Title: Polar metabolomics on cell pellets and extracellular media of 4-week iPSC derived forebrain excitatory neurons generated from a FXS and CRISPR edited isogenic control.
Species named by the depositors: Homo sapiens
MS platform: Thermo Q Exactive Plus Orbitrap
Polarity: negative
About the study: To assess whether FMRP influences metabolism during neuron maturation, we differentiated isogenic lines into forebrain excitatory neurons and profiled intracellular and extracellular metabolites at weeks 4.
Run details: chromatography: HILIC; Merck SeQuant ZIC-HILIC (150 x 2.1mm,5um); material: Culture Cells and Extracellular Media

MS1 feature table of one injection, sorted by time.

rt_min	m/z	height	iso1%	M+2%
9.11	176.057	5.6e5	-	-
9.11	243.100	5.5e5	-	-
9.11	177.041	5.3e5	-	-
9.11	226.073	5.1e5	3	-
9.11	237.089	5.0e5	19	-
9.11	232.084	5.0e5	3	4
9.11	255.100	5.0e5	-	-
9.11	230.105	4.8e5	5	-
9.11	118.004	4.7e5	-	-
9.11	241.084	4.6e5	4	13
9.11	229.084	4.5e5	-	-
9.11	217.073	4.4e5	-	-
9.11	224.094	4.4e5	3	-
9.11	242.105	4.3e5	5	-
9.11	149.054	4.1e5	-	-
9.11	240.089	3.9e5	-	-
9.11	239.105	3.8e5	-	-
9.11	176.046	3.8e5	-	-
9.11	146.046	3.8e5	-	-
9.11	123.030	3.7e5	-	-
9.11	94.040	3.6e5	-	-
9.11	100.003	3.5e5	-	-
9.11	172.070	3.4e5	-	-
9.11	230.068	3.3e5	3	-
9.11	109.003	3.3e5	-	-
9.11	106.048	3.3e5	-	-
9.11	244.084	3.2e5	-	-
9.11	164.065	3.2e5	-	-
9.11	253.085	3.2e5	6	4
9.11	119.035	3.0e5	-	-
9.11	125.071	3.0e5	-	-
9.11	257.116	3.0e5	5	-
9.11	251.105	3.0e5	7	-
9.11	227.105	3.0e5	-	-
9.11	227.069	3.0e5	-	-
9.11	215.068	3.0e5	-	-
9.11	267.100	2.9e5	5	-
9.11	187.073	2.9e5	-	-
9.11	206.068	2.8e5	-	-
9.11	186.067	2.8e5	-	-
